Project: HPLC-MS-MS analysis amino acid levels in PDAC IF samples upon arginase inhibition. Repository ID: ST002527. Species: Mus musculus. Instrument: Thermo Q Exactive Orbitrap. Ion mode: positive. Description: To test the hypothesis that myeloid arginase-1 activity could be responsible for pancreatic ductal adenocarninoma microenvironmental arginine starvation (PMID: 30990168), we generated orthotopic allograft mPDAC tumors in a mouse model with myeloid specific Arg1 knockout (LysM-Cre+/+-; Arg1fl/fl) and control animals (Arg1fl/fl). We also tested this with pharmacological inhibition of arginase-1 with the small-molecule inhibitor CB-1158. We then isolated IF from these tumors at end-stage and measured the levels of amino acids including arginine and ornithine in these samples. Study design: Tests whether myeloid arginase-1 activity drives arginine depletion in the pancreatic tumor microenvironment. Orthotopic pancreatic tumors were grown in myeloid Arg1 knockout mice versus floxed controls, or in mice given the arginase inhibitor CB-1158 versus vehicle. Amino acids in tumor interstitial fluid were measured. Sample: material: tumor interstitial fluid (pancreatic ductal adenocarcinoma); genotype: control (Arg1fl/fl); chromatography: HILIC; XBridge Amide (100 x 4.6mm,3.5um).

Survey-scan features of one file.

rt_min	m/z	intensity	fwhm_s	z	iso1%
8.94	74.024	1.2e5	16	-	-
8.94	312.188	8.1e4	6	-	-
8.94	75.063	4.0e4	13	-	-
8.97	257.932	6.5e5	9	-	-
8.97	256.188	5.6e5	10	-	-
8.97	187.069	4.2e5	14	-	-
8.97	74.078	3.6e5	6	-	-
8.97	146.122	3.1e5	11	-	-
8.97	174.149	2.7e5	11	-	-
8.97	160.122	1.8e5	14	-	-
8.97	160.119	1.5e5	10	-	-
8.97	181.104	1.4e5	10	-	-
8.97	67.042	1.4e5	20	-	-
8.97	274.959	1.3e5	9	-	-
8.97	157.097	1.0e5	14	-	-
8.97	157.061	9.4e4	13	-	-
8.97	419.315	8.5e4	43	-	-
8.97	214.253	7.4e4	41	-	-
8.97	123.096	6.6e4	22	-	-
8.97	146.138	5.9e4	11	-	-
8.97	146.097	5.7e4	10	-	-
8.97	432.124	5.2e4	16	-	-
8.97	371.131	5.1e4	7	-	-
8.97	169.097	4.9e4	14	-	-
8.97	274.012	3.7e4	12	-	-
8.99	173.021	6.2e5	16	-	-
8.99	383.213	5.6e5	10	-	-
8.99	345.200	5.2e5	10	-	-
8.99	205.082	5.2e5	10	-	-
8.99	157.074	4.4e5	11	-	-
8.99	336.188	3.1e5	10	-	-
8.99	418.156	3.1e5	9	-	-
8.99	116.034	2.6e5	16	-	-
8.99	134.111	2.1e5	13	-	-
8.99	276.191	2.0e5	11	-	-
8.99	92.046	1.2e5	17	-	-
8.99	134.058	1.2e5	10	-	-
8.99	179.113	1.1e5	10	-	-
8.99	378.196	1.0e5	9	-	-
8.99	268.104	1.0e5	43	-	-
8.99	204.098	1.0e5	12	-	-
8.99	298.052	8.8e4	9	-	-
8.99	88.059	8.5e4	9	-	-
8.99	146.019	6.9e4	16	-	-
8.99	317.055	6.6e4	17	-	-
8.99	183.112	6.3e4	9	-	-
8.99	139.050	6.2e4	13	-	-
8.99	199.999	5.6e4	14	-	-
8.99	385.087	5.5e4	9	-	-
8.99	183.061	5.4e4	12	-	-
8.99	141.066	5.2e4	19	-	-
8.99	222.004	5.0e4	20	-	-
9.02	121.087	6.8e5	9	-	-
9.02	198.085	5.9e5	12	-	-
9.02	138.114	4.5e5	13	-	-
9.02	356.215	4.4e5	9	-	-
9.02	87.055	3.6e5	12	-	-
9.02	205.119	3.4e5	10	-	-
9.02	178.058	3.2e5	13	-	-
9.02	399.188	2.9e5	10	-	-
9.02	202.098	2.5e5	13	-	-
9.02	111.092	2.3e5	25	-	-
9.02	360.228	1.9e5	9	-	-
9.02	113.071	1.9e5	12	-	-
9.02	109.054	1.6e5	9	-	-
9.02	63.048	1.5e5	12	-	-
9.02	177.100	1.4e5	9	-	-
9.02	279.087	1.2e5	10	-	-
9.02	324.058	1.1e5	15	-	-
9.02	75.057	9.6e4	26	-	-
9.02	376.341	7.3e4	35	-	-
9.02	158.068	7.0e4	26	-	-
9.02	201.112	6.2e4	19	-	-
9.02	189.087	5.8e4	10	-	-
9.04	177.088	7.3e5	13	-	-
9.04	161.130	4.6e5	12	-	-
9.04	163.109	2.8e5	13	-	-
9.04	219.084	2.5e5	10	-	-
9.04	225.083	1.9e5	13	-	-
9.04	272.017	9.4e4	20	-	-
9.04	376.076	8.4e4	14	-	-
9.04	143.081	6.4e4	9	-	-
9.04	84.057	4.3e4	16	-	-
9.06	421.169	1.8e5	10	-	-
9.06	223.141	1.2e5	12	-	-
9.06	181.204	1.0e5	10	-	-
9.06	160.204	1.0e5	7	-	-
9.06	160.113	1.0e5	9	-	-
9.06	260.093	9.5e4	13	-	-
9.06	160.065	9.3e4	10	-	-
9.06	276.119	8.9e4	9	-	-
9.06	181.036	8.5e4	7	-	-
9.06	185.165	8.4e4	20	-	-
9.06	234.155	6.9e4	6	-	-
9.06	133.097	6.8e4	10	-	-
9.06	116.064	6.1e4	16	-	-
9.06	168.076	6.1e4	10	-	-
9.06	111.055	6.0e4	30	-	-
9.06	89.089	5.3e4	9	-	-
9.09	220.072	5.2e5	12	-	-
9.09	129.138	3.5e5	9	-	-
9.09	437.143	2.9e5	9	-	-
9.09	97.076	9.8e4	22	-	-
9.09	215.223	9.1e4	10	-	-
9.09	127.087	7.7e4	49	-	-
9.09	393.285	6.9e4	33	-	-
9.09	112.112	6.0e4	7	-	-
9.09	283.024	4.9e4	6	-	-
9.11	386.025	2.0e5	23	-	-
9.11	489.114	1.7e5	12	-	-
9.11	365.104	1.6e5	12	-	-
9.11	165.987	1.6e5	15	-	-
9.11	191.066	1.4e5	14	-	-
9.11	192.998	1.3e5	16	-	-
9.11	169.994	1.3e5	12	-	-
9.11	281.028	1.2e5	17	-	-
9.11	205.042	1.2e5	15	-	-
9.11	202.040	9.7e4	9	-	-
9.11	211.273	9.5e4	7	-	-
9.11	170.128	9.1e4	19	-	-
9.11	212.043	9.0e4	10	-	-
9.11	175.110	8.8e4	29	-	-
9.11	459.125	8.8e4	6	-	-
9.11	230.943	8.7e4	10	-	-
9.11	243.055	8.2e4	9	-	-
9.11	427.028	8.0e4	7	-	-
9.11	109.076	8.0e4	32	-	-
9.11	210.970	7.6e4	12	-	-
9.11	119.100	7.2e4	17	-	-
9.11	236.040	7.2e4	12	-	-
9.11	232.958	6.0e4	7	-	-
9.14	62.060	6.0e5	30	-	-
9.14	75.057	1.9e5	9	-	-
9.14	475.099	1.6e5	9	-	-
9.14	245.115	1.6e5	29	-	-
9.14	169.037	5.2e4	9	-	-
9.14	231.097	5.2e4	9	-	-
9.16	208.972	6.9e5	12	-	-
9.16	259.029	5.9e5	10	-	-
9.16	114.031	5.9e5	10	-	-
9.16	246.917	5.3e5	15	-	-
9.16	200.068	4.3e5	7	-	-
9.16	96.928	4.0e5	7	-	-
9.16	331.044	3.8e5	13	1	12
9.16	252.014	3.7e5	9	-	-
9.16	184.073	3.0e5	6	-	-
9.16	325.042	2.9e5	16	-	-
9.16	139.015	2.8e5	6	-	-
9.16	222.988	2.2e5	16	-	-
9.16	152.022	1.8e5	22	-	-
9.16	156.042	1.6e5	7	-	-
9.16	339.033	1.5e5	7	-	-
9.16	256.028	1.4e5	9	-	-
9.16	294.987	1.3e5	9	-	-
9.16	242.998	1.3e5	16	-	-
9.16	204.086	1.3e5	16	-	-
9.16	216.014	8.7e4	10	-	-
9.16	342.069	8.6e4	13	-	-
9.16	463.081	8.4e4	17	-	-
9.16	349.054	8.3e4	12	-	-
9.16	362.998	8.3e4	13	-	-
9.16	481.034	7.7e4	7	-	-
9.16	356.987	7.5e4	7	-	-
9.16	233.078	7.4e4	10	-	-
9.16	233.986	6.9e4	16	-	-
9.16	223.924	6.8e4	7	-	-
9.16	349.991	6.4e4	9	-	-
9.16	284.162	5.1e4	6	-	-
9.16	219.917	4.9e4	9	-	-
9.16	254.012	3.9e4	7	-	-
9.19	355.008	6.5e5	9	-	-
9.19	231.988	4.9e5	13	-	-
9.19	248.932	3.6e5	17	-	-
9.19	419.035	2.1e5	10	-	-
9.19	279.938	1.7e5	12	-	-
9.19	369.000	1.7e5	12	-	-
9.19	357.006	1.5e5	9	-	-
9.19	391.065	1.5e5	12	-	-
9.19	266.151	1.2e5	12	-	-
9.19	306.949	1.2e5	12	-	-
9.19	187.966	1.1e5	10	-	-
9.19	248.915	9.3e4	13	-	-
9.19	375.097	7.9e4	13	-	-
9.19	423.981	6.9e4	13	-	-
9.19	258.028	5.9e4	9	-	-
9.19	457.008	5.9e4	7	-	-
9.19	214.967	4.6e4	7	-	-
9.19	365.156	3.9e4	9	-	-
9.21	394.042	3.9e5	7	-	-
9.21	452.984	2.4e5	10	-	-
9.21	209.956	1.8e5	16	-	-
9.21	283.945	1.4e5	12	-	-
9.21	138.934	1.2e5	15	-	-
9.21	195.977	8.3e4	16	-	-
9.21	247.912	7.0e4	9	-	-
9.21	250.930	6.5e4	12	-	-
9.21	168.862	6.3e4	10	-	-
9.21	153.949	4.9e4	10	-	-
9.24	174.886	6.7e5	10	-	-
9.24	237.978	3.5e5	17	-	-
